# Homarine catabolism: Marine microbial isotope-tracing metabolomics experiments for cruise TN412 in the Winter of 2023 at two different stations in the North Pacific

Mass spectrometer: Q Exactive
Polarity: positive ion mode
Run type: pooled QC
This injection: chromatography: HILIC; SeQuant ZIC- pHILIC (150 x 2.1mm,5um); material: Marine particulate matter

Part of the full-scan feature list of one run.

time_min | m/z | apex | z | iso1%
2.47 | 136.087 | 1.6e5 | - | -
2.47 | 152.082 | 9.1e4 | - | -
2.47 | 126.066 | 8.6e4 | - | -
2.47 | 149.082 | 7.6e4 | - | -
2.47 | 109.076 | 7.5e4 | - | -
2.47 | 108.056 | 6.8e4 | - | -
2.47 | 139.098 | 6.1e4 | - | -
2.47 | 111.067 | 5.5e4 | - | -
2.47 | 96.056 | 4.5e4 | - | -
2.47 | 142.098 | 4.1e4 | - | -
2.47 | 98.061 | 3.5e4 | - | -
2.51 | 212.074 | 6.5e4 | - | -
2.51 | 362.093 | 3.4e4 | - | -
2.53 | 318.028 | 4.8e4 | - | -
2.54 | 340.268 | 3.3e4 | - | -
2.56 | 166.975 | 9.4e4 | - | -
2.56 | 226.904 | 3.4e4 | - | -
2.56 | 239.149 | 3.3e4 | - | -
2.57 | 89.072 | 1.1e5 | - | -
2.57 | 60.065 | 4.9e4 | - | -
2.57 | 136.062 | 4.6e4 | - | -
2.57 | 188.027 | 4.0e4 | - | -
2.57 | 233.112 | 3.5e4 | - | -
2.57 | 112.421 | 3.5e4 | - | -
2.57 | 359.888 | 3.2e4 | - | -
2.60 | 210.058 | 5.4e4 | - | -
2.60 | 152.047 | 3.9e4 | - | -
2.60 | 72.045 | 3.8e4 | - | -
2.62 | 79.022 | 1.8e5 | - | -
2.62 | 142.123 | 3.4e4 | - | -
2.63 | 90.092 | 1.2e5 | - | -
2.66 | 685.830 | 3.9e4 | - | -
2.66 | 392.288 | 3.4e4 | - | -
2.68 | 85.077 | 2.7e5 | - | -
2.68 | 112.421 | 3.4e4 | - | -
2.69 | 778.830 | 3.4e4 | - | -
2.69 | 106.972 | 3.2e4 | - | -
2.71 | 175.097 | 5.1e4 | - | -
2.71 | 212.149 | 3.2e4 | - | -
2.72 | 107.071 | 6.3e4 | - | -
2.72 | 112.421 | 4.4e4 | - | -
2.72 | 279.159 | 4.1e4 | - | -
2.72 | 402.016 | 3.8e4 | - | -
2.72 | 384.403 | 3.1e4 | - | -
2.74 | 216.095 | 4.2e4 | - | -
2.74 | 124.097 | 4.1e4 | - | -
2.75 | 239.149 | 3.9e4 | - | -
2.77 | 260.113 | 5.9e4 | - | -
2.79 | 227.176 | 3.5e4 | - | -
2.80 | 213.094 | 3.3e4 | - | -
2.82 | 112.051 | 6.5e4 | - | -
2.82 | 152.082 | 3.1e4 | - | -
2.83 | 105.045 | 4.3e4 | - | -
2.85 | 129.052 | 5.4e4 | - | -
2.88 | 98.985 | 3.4e4 | - | -
2.89 | 97.040 | 1.1e5 | - | -
2.89 | 884.795 | 3.6e4 | - | -
2.91 | 149.082 | 3.1e4 | - | -
2.92 | 89.080 | 3.7e4 | - | -
2.92 | 392.288 | 3.1e4 | - | -
2.95 | 167.093 | 3.4e4 | - | -
2.95 | 112.025 | 3.4e4 | - | -
2.95 | 84.081 | 3.4e4 | - | -
2.98 | 112.062 | 8.2e4 | - | -
2.98 | 114.128 | 4.3e4 | - | -
2.98 | 340.348 | 3.4e4 | - | -
2.98 | 96.056 | 3.1e4 | - | -
3.01 | 126.092 | 4.6e4 | - | -
3.03 | 69.045 | 9.0e4 | - | -
3.03 | 230.140 | 3.4e4 | - | -
3.04 | 188.128 | 3.9e4 | - | -
3.04 | 172.097 | 3.4e4 | - | -
3.06 | 158.154 | 4.0e4 | - | -
3.06 | 152.047 | 3.9e4 | - | -
3.07 | 212.074 | 8.1e4 | - | -
3.11 | 112.050 | 6.1e4 | - | -
3.12 | 112.087 | 1.9e5 | - | -
3.12 | 112.076 | 9.5e4 | - | -
3.12 | 203.089 | 4.2e4 | - | -
3.12 | 355.934 | 4.1e4 | - | -
3.14 | 170.118 | 4.6e4 | - | -
3.14 | 402.016 | 3.3e4 | - | -
3.14 | 310.311 | 3.2e4 | - | -
3.14 | 233.112 | 3.2e4 | - | -
3.14 | 239.149 | 3.2e4 | - | -
3.14 | 313.144 | 3.1e4 | - | -
3.15 | 294.952 | 1.9e5 | - | -
3.15 | 181.107 | 8.0e4 | - | -
3.15 | 142.123 | 4.7e4 | - | -
3.15 | 420.146 | 3.8e4 | - | -
3.15 | 122.097 | 3.7e4 | - | -
3.15 | 114.066 | 3.3e4 | - | -
3.17 | 96.081 | 1.1e5 | - | -
3.17 | 112.421 | 3.8e4 | - | -
3.17 | 329.280 | 3.4e4 | - | -
3.17 | 358.881 | 3.1e4 | - | -
3.18 | 112.175 | 9.4e4 | - | -
3.18 | 112.051 | 7.9e4 | - | -
3.18 | 252.144 | 5.0e4 | - | -
3.18 | 392.288 | 4.3e4 | - | -
3.20 | 173.081 | 7.1e4 | - | -
3.20 | 474.201 | 5.4e4 | - | -
3.20 | 235.118 | 4.7e4 | - | -
3.20 | 239.149 | 3.1e4 | - | -
3.21 | 257.100 | 4.8e4 | - | -
3.21 | 77.039 | 4.3e4 | - | -
3.24 | 85.077 | 2.2e5 | - | -
3.24 | 108.056 | 3.2e4 | - | -
3.26 | 217.107 | 1.3e5 | - | -
3.26 | 91.042 | 3.7e4 | - | -
3.29 | 141.102 | 4.0e4 | - | -
3.29 | 257.267 | 3.8e4 | - | -
3.32 | 111.805 | 5.8e4 | - | -
3.32 | 614.811 | 3.4e4 | - | -
3.35 | 243.055 | 4.2e4 | - | -
3.36 | 155.034 | 3.1e4 | - | -
3.39 | 140.082 | 2.2e5 | - | -
3.39 | 102.067 | 2.1e5 | - | -
3.39 | 89.072 | 1.4e5 | - | -
3.39 | 103.087 | 1.4e5 | - | -
3.39 | 128.082 | 1.2e5 | - | -
3.39 | 117.066 | 1.1e5 | - | -
3.39 | 126.066 | 9.9e4 | - | -
3.39 | 137.082 | 9.8e4 | - | -
3.39 | 115.087 | 7.3e4 | - | -
3.39 | 69.045 | 6.8e4 | - | -
3.39 | 100.051 | 6.1e4 | - | -
3.39 | 91.051 | 5.7e4 | - | -
3.39 | 72.045 | 4.8e4 | - | -
3.39 | 203.139 | 4.6e4 | - | -
3.39 | 111.067 | 4.4e4 | - | -
3.39 | 168.113 | 4.2e4 | - | -
3.39 | 88.051 | 4.2e4 | - | -
3.39 | 95.044 | 4.0e4 | - | -
3.39 | 108.056 | 3.6e4 | - | -
3.43 | 738.811 | 3.7e4 | - | -
3.43 | 141.114 | 3.1e4 | - | -
3.44 | 105.045 | 4.1e4 | - | -
3.44 | 158.154 | 3.7e4 | - | -
3.44 | 138.055 | 3.2e4 | - | -
3.46 | 61.040 | 2.3e5 | - | -
3.47 | 230.248 | 1.4e5 | - | -
3.47 | 420.146 | 3.5e4 | - | -
3.47 | 313.143 | 3.2e4 | - | -
3.47 | 335.158 | 3.2e4 | - | -
3.49 | 241.059 | 9.5e4 | - | -
3.50 | 249.133 | 1.1e5 | - | -
3.52 | 267.144 | 2.4e5 | 1 | 16
3.52 | 112.175 | 6.8e4 | - | -
3.52 | 112.051 | 5.9e4 | - | -
3.53 | 289.126 | 8.7e4 | - | -
3.53 | 114.067 | 5.0e4 | - | -
3.53 | 112.421 | 4.3e4 | - | -
3.53 | 152.082 | 4.0e4 | - | -
3.56 | 99.045 | 5.9e4 | - | -
3.56 | 530.829 | 3.6e4 | - | -
3.58 | 89.108 | 4.8e4 | - | -
3.58 | 169.980 | 3.1e4 | - | -
3.59 | 85.077 | 2.4e5 | - | -
3.61 | 150.113 | 3.1e5 | - | -
3.61 | 116.071 | 1.3e5 | - | -
3.61 | 156.063 | 6.3e4 | - | -
3.61 | 153.139 | 4.7e4 | - | -
3.61 | 340.348 | 4.0e4 | - | -
3.62 | 134.081 | 3.0e5 | - | -
3.62 | 113.110 | 2.2e5 | - | -
3.62 | 106.087 | 1.8e5 | - | -
3.62 | 95.044 | 3.5e4 | - | -
3.62 | 329.280 | 3.3e4 | - | -
3.64 | 160.097 | 6.3e4 | - | -
3.64 | 474.201 | 3.4e4 | - | -
3.65 | 112.050 | 5.6e4 | - | -
3.67 | 112.421 | 4.1e4 | - | -
3.67 | 315.301 | 3.3e4 | - | -
3.67 | 158.081 | 3.2e4 | - | -
3.69 | 112.175 | 6.5e4 | - | -
3.72 | 95.019 | 3.2e4 | - | -
3.75 | 215.077 | 3.4e4 | - | -
3.75 | 154.086 | 3.2e4 | - | -
3.75 | 365.207 | 3.1e4 | - | -
3.76 | 392.288 | 3.8e4 | - | -
3.78 | 318.028 | 3.7e4 | - | -
3.78 | 180.102 | 3.4e4 | - | -
3.78 | 142.098 | 3.2e4 | - | -
3.78 | 233.150 | 3.1e4 | - | -
3.78 | 115.087 | 3.1e4 | - | -
3.79 | 226.180 | 3.8e4 | - | -
3.81 | 172.097 | 4.1e4 | - | -
3.81 | 141.102 | 3.2e4 | - | -
3.82 | 115.123 | 3.4e4 | - | -
3.82 | 199.181 | 3.3e4 | - | -
3.85 | 136.062 | 2.1e5 | - | -
3.85 | 111.092 | 1.4e5 | - | -
3.85 | 112.421 | 5.2e4 | - | -
3.87 | 155.034 | 4.3e4 | - | -
3.87 | 329.280 | 3.4e4 | - | -
3.87 | 112.201 | 3.3e4 | - | -
3.88 | 112.051 | 4.8e4 | - | -
3.90 | 105.045 | 3.8e4 | - | -
3.90 | 98.985 | 3.5e4 | - | -
